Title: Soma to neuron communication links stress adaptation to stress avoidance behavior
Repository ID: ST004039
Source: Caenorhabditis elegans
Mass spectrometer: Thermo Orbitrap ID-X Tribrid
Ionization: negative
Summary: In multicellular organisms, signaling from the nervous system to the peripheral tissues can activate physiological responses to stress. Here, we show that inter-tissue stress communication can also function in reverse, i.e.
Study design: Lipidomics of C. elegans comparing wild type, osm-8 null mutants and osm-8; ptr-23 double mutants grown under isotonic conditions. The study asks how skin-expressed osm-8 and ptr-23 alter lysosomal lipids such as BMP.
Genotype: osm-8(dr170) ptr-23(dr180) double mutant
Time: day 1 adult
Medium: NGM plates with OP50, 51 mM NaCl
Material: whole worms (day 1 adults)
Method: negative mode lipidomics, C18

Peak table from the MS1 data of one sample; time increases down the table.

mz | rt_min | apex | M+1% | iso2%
531.2445 | 5.32 | 5.2e4 | - | -
828.5387 | 5.32 | 5.2e4 | - | -
776.5072 | 5.35 | 5.7e4 | - | -
298.2831 | 5.35 | 4.9e4 | - | -
357.2643 | 5.35 | 4.4e4 | - | -
561.2549 | 5.35 | 4.3e4 | - | -
393.2772 | 5.37 | 1.2e5 | - | -
403.3062 | 5.37 | 7.8e4 | - | -
387.2748 | 5.37 | 5.1e4 | - | -
895.5521 | 5.37 | 5.1e4 | - | -
780.4816 | 5.37 | 4.3e4 | - | -
299.0061 | 5.42 | 4.7e4 | - | -
515.3586 | 5.42 | 4.7e4 | - | -
643.1557 | 5.42 | 4.2e4 | - | -
529.2650 | 5.45 | 6.0e4 | - | -
519.3171 | 5.45 | 5.7e4 | - | -
832.5344 | 5.45 | 5.2e4 | - | -
254.2205 | 5.45 | 4.2e4 | - | -
462.2424 | 5.45 | 4.2e4 | - | -
760.5146 | 5.47 | 9.2e4 | 37 | -
918.5481 | 5.47 | 4.9e4 | - | -
351.2513 | 5.50 | 2.2e5 | - | -
878.5540 | 5.50 | 1.5e5 | 55 | -
856.5119 | 5.50 | 1.4e5 | 68 | -
880.5700 | 5.50 | 1.2e5 | 58 | -
904.5916 | 5.50 | 4.9e4 | - | -
541.3745 | 5.50 | 4.7e4 | - | -
420.2317 | 5.50 | 4.6e4 | - | -
455.3740 | 5.50 | 4.2e4 | - | -
770.4969 | 5.52 | 1.7e5 | 49 | -
551.4678 | 5.52 | 6.3e4 | - | -
402.2211 | 5.52 | 4.8e4 | - | -
383.3162 | 5.52 | 4.6e4 | - | -
559.2757 | 5.52 | 4.5e4 | - | -
425.3058 | 5.55 | 2.5e5 | 24 | -
922.5797 | 5.55 | 5.8e4 | - | -
716.5466 | 5.55 | 5.3e4 | - | -
416.2369 | 5.55 | 5.1e4 | - | -
844.5698 | 5.60 | 8.4e4 | - | -
854.5540 | 5.60 | 6.6e4 | - | -
